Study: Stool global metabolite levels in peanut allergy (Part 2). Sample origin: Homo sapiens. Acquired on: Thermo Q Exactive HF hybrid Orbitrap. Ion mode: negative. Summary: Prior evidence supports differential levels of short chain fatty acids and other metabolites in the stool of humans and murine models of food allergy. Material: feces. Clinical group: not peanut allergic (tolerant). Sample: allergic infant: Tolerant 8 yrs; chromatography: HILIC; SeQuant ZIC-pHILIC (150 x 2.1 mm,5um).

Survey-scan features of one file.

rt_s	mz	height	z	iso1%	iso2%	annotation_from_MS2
717	116.071	3.5e6	1	3	-
718	187.024	2.1e6	1	4	1
719	147.029	9.8e6	1	3	1
719	265.057	2.9e6	1	6	1
719	160.061	5.3e5	1	5	-
721	132.029	9.3e6	1	3	1
721	137.040	3.1e5	-	-	-
723	161.045	1.8e6	1	3	-
726	264.073	8.2e5	1	7	-
728	163.006	6.2e5	1	3	3
728	253.119	5.7e5	1	10	-
728	228.171	3.6e5	1	10	-
730	188.986	5.9e5	1	5	3
730	205.035	3.6e5	1	5	-
734	217.083	2.9e5	1	7	-
739	174.088	4.3e6	1	4	-
739	131.082	8.5e5	1	2	2
744	117.018	4.8e6	1	2	-
747	175.024	1.6e6	1	3	1
748	223.028	3.7e5	1	6	5
752	191.019	2.5e5	-	-	-
754	122.024	3.5e5	1	4	-
763	177.040	4.0e5	-	-	-
764	145.013	8.9e5	1	3	-
765	116.017	8.4e5	-	-	-
765	128.017	4.3e5	-	-	-
767	232.028	5.5e6	1	7	3
773	425.107	6.9e5	1	10	3
776	111.999	5.8e5	-	-	-
779	103.003	2.0e6	1	1	1
779	225.007	1.5e6	1	4	2
779	389.124	1.3e6	1	14	2	C20H21O8-
779	194.058	7.0e5	2	13	-
781	148.991	3.4e5	1	3	3
787	175.024	1.6e6	1	4	1
793	133.013	6.9e6	1	3	-
813	185.009	3.8e5	1	5	-
816	152.985	5.8e6	1	2	3
818	182.996	9.2e5	1	3	2
828	244.167	3.4e5	-	-	-
833	225.007	1.4e6	1	3	2
833	284.024	6.7e5	1	8	3
838	213.007	4.9e6	1	4	3
844	307.151	3.6e5	1	9	1
865	243.018	3.8e5	1	3	-
866	168.981	3.7e5	1	2	-
889	88.987	7.3e5	1	1	-
898	96.959	4.1e6	-	-	-
900	118.941	3.3e5	-	-	-
905	173.009	3.1e5	1	5	-
912	191.019	3.5e5	1	4	-
917	128.975	2.7e5	-	-	-
919	175.024	7.2e6	1	6	1
919	157.014	2.9e5	1	4	-
986	169.988	1.4e6	1	1	-
1092	317.147	2.7e5	-	-	-
1097	74.993	3.2e5	-	-	-
1155	146.965	5.3e5	-	-	-
1159	145.097	2.3e6	1	4	-
1223	173.104	2.7e6	1	4	-
1225	183.112	2.8e5	-	-	-
1374	74.993	3.6e5	-	-	-
1579	100.985	5.9e6	1	0	-
1579	144.975	3.1e6	1	1	1
1579	166.957	1.6e6	-	-	-
1579	122.967	1.3e6	-	-	-
1579	184.967	8.8e5	1	2	-
1579	162.959	7.5e5	-	-	-
1579	80.011	2.9e5	-	-	-
1584	188.939	9.9e5	1	2	1
1584	228.932	5.4e5	1	2	-
1584	400.868	3.3e5	-	-	-
1586	294.903	3.0e5	-	-	-
1632	94.992	5.2e5	-	-	-
1654	138.941	8.3e5	-	-	-
1659	220.887	1.6e6	1	2	10
1659	182.931	1.4e6	-	-	-
1660	72.969	2.5e6	-	-	-
1660	320.843	3.3e5	1	3	-
1662	154.915	2.9e6	-	-	-
1663	160.949	2.0e7	-	-	-
1663	116.958	1.8e7	-	-	-
1663	198.905	8.3e6	1	1	12
1663	139.975	7.2e6	-	-	-
1663	236.861	6.4e6	1	1	17
1663	95.985	4.0e6	-	-	-
1663	260.906	2.7e6	1	3	10
1663	336.817	1.4e6	1	3	25
1663	162.947	1.3e6	1	2	1
1663	118.957	1.1e6	-	-	-
1663	216.915	6.7e5	-	-	-
1663	292.828	3.6e5	-	-	-
1663	360.862	2.6e5	-	-	-
1664	298.861	1.5e6	1	2	15
1664	436.773	4.4e5	-	-	-
1664	398.818	4.2e5	-	-	-
1664	276.853	2.8e5	-	-	-
1664	141.973	2.8e5	-	-	-
1668	161.952	2.8e5	-	-	-
1669	156.913	2.6e5	-	-	-
1670	172.916	2.9e5	-	-	-
